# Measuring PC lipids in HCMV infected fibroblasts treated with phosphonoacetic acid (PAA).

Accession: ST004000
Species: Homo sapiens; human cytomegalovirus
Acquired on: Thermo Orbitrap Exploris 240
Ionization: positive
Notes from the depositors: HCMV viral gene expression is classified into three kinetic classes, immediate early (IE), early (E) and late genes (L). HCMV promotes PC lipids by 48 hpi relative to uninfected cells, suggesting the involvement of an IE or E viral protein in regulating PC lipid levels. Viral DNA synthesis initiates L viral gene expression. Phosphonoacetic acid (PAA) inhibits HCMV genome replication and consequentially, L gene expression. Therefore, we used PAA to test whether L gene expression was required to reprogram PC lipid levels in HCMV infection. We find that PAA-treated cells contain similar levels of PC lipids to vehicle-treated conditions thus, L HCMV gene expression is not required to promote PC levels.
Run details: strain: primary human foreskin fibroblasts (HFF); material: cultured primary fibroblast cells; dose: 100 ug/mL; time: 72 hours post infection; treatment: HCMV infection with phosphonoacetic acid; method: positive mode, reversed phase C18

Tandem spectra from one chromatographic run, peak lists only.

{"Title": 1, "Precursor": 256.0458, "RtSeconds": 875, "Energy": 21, "mass": [125.107,194.009,256.046], "int": [12,72,100]}

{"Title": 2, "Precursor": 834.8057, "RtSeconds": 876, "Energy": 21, "mass": [172.170,277.187,299.061,355.070,356.070,357.068,363.070,369.351,405.193,418.919,456.262,747.492,783.199,790.297,812.076,834.813], "int": [17,7,15,11,9,17,7,100,7,7,8,17,8,8,8,11]}

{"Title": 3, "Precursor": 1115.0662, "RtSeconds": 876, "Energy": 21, "mass": [289.212,403.956,1115.058], "int": [15,16,100]}

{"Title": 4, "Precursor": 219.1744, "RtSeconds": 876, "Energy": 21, "mass": [81.030,177.091,184.147,203.143,219.174], "int": [2,4,3,2,100]}

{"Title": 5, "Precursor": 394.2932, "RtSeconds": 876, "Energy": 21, "mass": [133.140,149.023,150.027,151.030,152.031,169.038,209.117,348.325], "int": [45,59,94,49,63,52,100,51]}

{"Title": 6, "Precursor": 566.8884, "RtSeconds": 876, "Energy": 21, "mass": [62.971,76.051,158.964,191.798,280.878,282.279,282.298,283.281,299.305,306.203,309.326,310.309,310.329,311.314,328.340,430.915], "int": [24,22,100,22,23,56,29,52,48,27,31,48,29,63,36,53]}

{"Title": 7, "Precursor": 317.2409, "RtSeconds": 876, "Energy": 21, "mass": [55.920,64.941,77.981,102.128,143.893,287.148], "int": [9,8,10,100,10,9]}

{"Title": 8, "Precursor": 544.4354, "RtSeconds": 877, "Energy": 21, "mass": [95.988,131.893,154.159,158.964,285.887,325.875,334.946,357.206], "int": [64,74,69,100,70,83,67,64]}

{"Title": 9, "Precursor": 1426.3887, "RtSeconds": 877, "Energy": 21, "mass": [221.084,223.064,225.043,239.095,281.051,282.053,285.010,295.103,299.062,333.090,341.017,343.017,355.070,356.070,357.068,359.028,415.037,429.089,430.088,473.499,503.104,754.943,1277.637,1417.372,1417.886,1426.389], "int": [24,4,11,7,19,7,6,7,15,4,7,4,45,10,6,9,5,15,4,3,5,4,5,4,6,100]}

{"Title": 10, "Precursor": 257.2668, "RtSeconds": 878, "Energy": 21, "mass": [52.077,54.049,195.013,196.005,237.172,257.267], "int": [1,1,3,1,1,100]}

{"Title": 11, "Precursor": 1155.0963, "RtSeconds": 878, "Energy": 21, "mass": [151.279,284.028,400.638,836.062,1155.101], "int": [18,17,19,17,100]}

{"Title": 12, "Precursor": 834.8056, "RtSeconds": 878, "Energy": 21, "mass": [147.845,166.813,172.170,290.802,356.070,369.352,436.898,446.665,544.021,650.772], "int": [41,44,64,49,49,100,42,47,38,44]}

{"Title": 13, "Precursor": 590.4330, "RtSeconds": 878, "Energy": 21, "mass": [100.021,102.128,278.213,396.999,409.255,444.491,490.300,504.097,535.705,590.433], "int": [17,100,14,16,16,18,17,14,17,32]}

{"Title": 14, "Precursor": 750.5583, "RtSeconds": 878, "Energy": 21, "mass": [88.112,750.558], "int": [100,59]}

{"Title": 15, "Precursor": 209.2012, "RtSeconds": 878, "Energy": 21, "mass": [149.023,167.034,209.201], "int": [4,1,100]}

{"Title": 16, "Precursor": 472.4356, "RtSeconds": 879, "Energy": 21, "mass": [78.042,90.969,102.128,267.202,305.246,331.152,331.988], "int": [38,45,100,55,42,43,43]}

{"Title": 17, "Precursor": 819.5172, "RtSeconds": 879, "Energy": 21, "mass": [112.058,116.046,157.026,181.031,220.224,222.803,299.063,680.412,805.644], "int": [92,85,100,89,85,84,86,98,98]}

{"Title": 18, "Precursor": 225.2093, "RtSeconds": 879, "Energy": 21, "mass": [88.112,100.112,102.128,120.862], "int": [14,100,89,8]}

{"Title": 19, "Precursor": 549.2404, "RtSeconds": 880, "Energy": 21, "mass": [64.977,71.902,114.137,121.143,219.142,411.298,413.267,413.319,441.774,535.154], "int": [51,49,45,46,41,53,100,44,52,56]}

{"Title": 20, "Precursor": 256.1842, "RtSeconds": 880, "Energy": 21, "mass": [88.076,125.107,194.009,256.184], "int": [1,1,5,100]}

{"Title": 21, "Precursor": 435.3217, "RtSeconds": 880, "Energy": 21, "mass": [203.085,378.288,381.767,420.829,435.327], "int": [100,24,20,24,78]}

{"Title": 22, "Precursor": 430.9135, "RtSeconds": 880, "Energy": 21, "mass": [60.081,64.977,158.964,430.916], "int": [9,17,100,17]}

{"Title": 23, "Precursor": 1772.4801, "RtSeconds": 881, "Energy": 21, "mass": [153.515,211.616,1389.961,1397.961], "int": [95,100,87,85]}

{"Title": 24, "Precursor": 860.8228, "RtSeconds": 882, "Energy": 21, "mass": [107.413,122.480,124.742,163.536,369.351], "int": [11,10,10,11,100]}

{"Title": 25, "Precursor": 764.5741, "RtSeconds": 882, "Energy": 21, "mass": [102.128,764.574], "int": [100,35]}

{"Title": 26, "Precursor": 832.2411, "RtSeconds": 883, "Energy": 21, "mass": [99.054,168.175,221.085,239.094,281.052,299.063,355.070,359.028,415.036,429.088,832.238], "int": [7,9,10,10,9,9,56,8,11,9,100]}

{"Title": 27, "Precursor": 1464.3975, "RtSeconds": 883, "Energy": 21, "mass": [221.085,225.043,239.095,281.051,282.051,285.008,299.062,341.016,355.070,356.070,357.067,359.030,429.088,430.088,431.090,498.866,621.794,933.932,1039.293,1308.433,1456.398,1464.400], "int": [21,10,10,10,6,6,12,6,34,17,9,5,14,8,5,5,5,4,5,5,10,100]}

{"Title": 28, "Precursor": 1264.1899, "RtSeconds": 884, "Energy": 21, "mass": [154.920,163.149,164.153,179.100,201.896,256.922,419.064,470.227,498.789,579.558,612.625,728.851,917.988,1264.190], "int": [11,10,9,11,9,10,10,14,11,11,12,10,11,100]}

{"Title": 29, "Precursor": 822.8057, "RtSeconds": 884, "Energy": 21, "mass": [96.093,109.013,323.819,336.707,369.352,494.044,506.559], "int": [31,29,31,35,100,34,27]}

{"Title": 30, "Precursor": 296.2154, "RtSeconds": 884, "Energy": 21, "mass": [125.107,207.186,296.215], "int": [23,46,100]}

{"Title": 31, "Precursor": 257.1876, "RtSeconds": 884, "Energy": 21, "mass": [76.024,83.051,118.046,195.013,196.006,257.188], "int": [1,1,1,4,1,100]}

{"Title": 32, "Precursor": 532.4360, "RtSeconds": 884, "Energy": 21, "mass": [90.114,127.077,142.123,188.963,273.835,315.672,371.874,451.864,518.447], "int": [26,26,100,26,25,33,26,27,38]}

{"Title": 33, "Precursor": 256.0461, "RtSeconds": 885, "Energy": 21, "mass": [125.107,194.009,256.046], "int": [9,66,100]}

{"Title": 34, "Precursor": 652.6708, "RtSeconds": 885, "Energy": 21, "mass": [88.112,128.982,159.839,444.685], "int": [100,13,15,15]}

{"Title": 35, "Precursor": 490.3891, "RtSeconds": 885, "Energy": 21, "mass": [56.063,100.112,310.696,329.201,417.999], "int": [41,100,39,47,45]}

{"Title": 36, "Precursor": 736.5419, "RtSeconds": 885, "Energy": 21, "mass": [96.954,248.152,269.830,271.229,329.002,335.983,337.057,413.495,495.265,551.328,553.378,607.389,609.951,663.453,736.542], "int": [2,3,3,3,3,3,3,3,4,9,3,15,3,10,100]}

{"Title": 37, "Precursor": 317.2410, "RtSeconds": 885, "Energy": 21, "mass": [55.924,102.128,145.176,151.830,155.814], "int": [10,100,12,11,10]}

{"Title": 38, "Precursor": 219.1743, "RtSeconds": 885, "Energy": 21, "mass": [61.921,219.174], "int": [2,100]}

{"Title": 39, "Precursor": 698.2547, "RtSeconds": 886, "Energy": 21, "mass": [92.955,102.128,149.045,221.085,239.095,248.793,295.103,369.122,698.256], "int": [17,27,40,38,41,17,18,28,100]}

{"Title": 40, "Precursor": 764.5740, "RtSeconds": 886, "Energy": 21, "mass": [86.077,97.872,102.128,103.131,187.111,187.842,227.101,440.460,547.208], "int": [12,12,100,34,12,13,13,12,14]}
